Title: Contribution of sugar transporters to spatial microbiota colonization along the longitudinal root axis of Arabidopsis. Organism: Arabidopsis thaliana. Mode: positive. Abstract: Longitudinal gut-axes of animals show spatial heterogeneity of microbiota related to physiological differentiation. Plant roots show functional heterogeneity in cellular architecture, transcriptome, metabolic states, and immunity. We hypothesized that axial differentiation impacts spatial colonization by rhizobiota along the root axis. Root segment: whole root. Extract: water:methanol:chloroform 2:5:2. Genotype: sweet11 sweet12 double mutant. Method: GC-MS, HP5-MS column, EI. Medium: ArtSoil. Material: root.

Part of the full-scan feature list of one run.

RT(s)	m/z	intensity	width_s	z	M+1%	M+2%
1399	163.1	6.8e3	3	-	-	-
1399	130.0	6.5e3	2	-	-	-
1399	143.1	6.5e3	2	-	-	-
1399	83.1	5.7e3	3	-	-	-
1399	67.0	4.8e3	3	-	-	-
1399	123.1	4.6e3	2	-	-	-
1399	85.1	4.5e3	3	-	-	-
1399	155.0	4.2e3	3	-	-	-
1399	457.4	4.1e3	2	1	40	14
1399	189.1	4.1e3	3	-	-	-
1399	146.1	4.0e3	2	-	-	-
1399	175.1	3.9e3	2	-	-	-
1399	215.1	3.4e3	2	-	-	-
1399	169.0	3.2e3	3	-	-	-
1399	125.1	3.0e3	3	-	-	-
1399	137.1	2.9e3	3	-	-	-
1399	247.1	2.8e3	2	-	-	-
1399	199.1	2.6e3	2	-	-	-
1399	122.1	2.4e3	2	-	-	-
1399	144.0	2.4e3	2	-	-	-
1399	245.1	2.2e3	3	-	-	-
1399	187.1	2.2e3	3	-	-	-
1400	107.1	8.7e3	2	-	-	-
1400	261.2	7.3e3	2	1	26	-
1400	213.1	6.4e3	2	-	-	-
1400	173.1	4.8e3	2	-	-	-
1400	134.0	4.0e3	3	-	-	-
1400	315.1	3.1e3	3	-	-	-
1400	229.1	2.7e3	2	-	-	-
1400	171.0	2.5e3	2	-	-	-
1400	108.0	2.4e3	3	-	-	-
1400	162.1	2.3e3	2	-	-	-
1400	181.0	2.3e3	3	-	-	-
1400	185.1	2.2e3	2	-	-	-
1400	227.0	2.2e3	2	-	-	-
1400	258.1	4.1e3	2	-	-	-
1400	233.1	3.2e3	3	1	27	-
1400	158.0	2.8e3	3	-	-	-
1400	201.1	2.7e3	3	-	-	-
1400	106.0	2.5e3	3	-	-	-
1400	231.1	2.3e3	2	-	-	-
1400	257.1	5.8e3	2	-	-	-
1400	243.1	2.3e3	3	-	-	-
1400	232.1	4.6e3	3	-	-	-
1400	361.1	2.5e3	4	-	-	-
1411	92.0	2.1e3	3	-	-	-
1411	131.0	1.2e4	2	-	-	-
1411	67.1	7.7e3	3	-	-	-
1411	123.1	6.6e3	2	-	-	-
1411	352.3	5.1e3	2	-	-	-
1411	185.1	4.8e3	2	-	-	-
1411	201.1	4.2e3	2	-	-	-
1411	151.0	2.5e3	3	-	-	-
1411	196.1	2.4e3	3	-	-	-
1411	118.0	2.3e3	2	-	-	-
1411	174.1	2.3e3	2	-	-	-
1411	159.1	1.8e4	2	-	-	-
1411	145.1	1.7e4	2	-	-	-
1411	97.1	1.3e4	2	1	14	-
1411	105.0	1.2e4	2	-	-	-
1411	95.1	1.2e4	3	-	-	-
1411	351.3	1.2e4	2	-	-	-
1411	91.0	9.1e3	2	-	-	-
1411	161.1	8.9e3	2	-	-	-
1411	143.1	8.6e3	2	-	-	-
1411	354.3	7.8e3	2	-	-	-
1411	157.1	7.4e3	2	-	-	-
1411	173.1	7.4e3	2	-	-	-
1411	120.1	6.5e3	2	-	-	-
1411	71.1	6.4e3	3	-	-	-
1411	199.1	5.8e3	2	-	-	-
1411	211.1	5.1e3	2	-	-	-
1411	171.1	5.1e3	2	-	-	-
1411	155.1	4.9e3	2	-	-	-
1411	158.1	4.7e3	3	-	-	-
1411	146.1	4.6e3	2	-	-	-
1411	160.1	4.3e3	3	-	-	-
1411	134.1	4.2e3	3	-	-	-
1411	169.1	4.2e3	3	-	-	-
1411	197.1	4.2e3	3	-	-	-
1411	344.2	4.1e3	2	-	-	-
1411	187.1	3.9e3	2	-	-	-
1411	132.0	3.7e3	2	-	-	-
1411	82.1	3.3e3	3	-	-	-
1411	144.0	3.2e3	2	-	-	-
1411	108.1	2.9e3	2	-	-	-
1411	225.1	2.6e3	2	-	-	-
1411	162.0	2.5e3	2	-	-	-
1411	212.1	2.4e3	2	-	-	-
1411	330.1	2.3e3	2	-	-	-
1411	181.0	2.3e3	2	-	-	-
1411	296.2	2.2e3	2	-	-	-
1411	285.1	2.1e3	4	-	-	-
1411	119.0	1.4e4	2	-	-	-
1411	355.3	1.4e4	2	1	34	-
1411	107.1	1.2e4	2	-	-	-
1411	379.3	1.2e4	2	1	29	7
1411	213.1	1.0e4	2	-	-	-
1411	135.1	1.0e4	4	-	-	-
1411	93.1	1.0e4	2	-	-	-
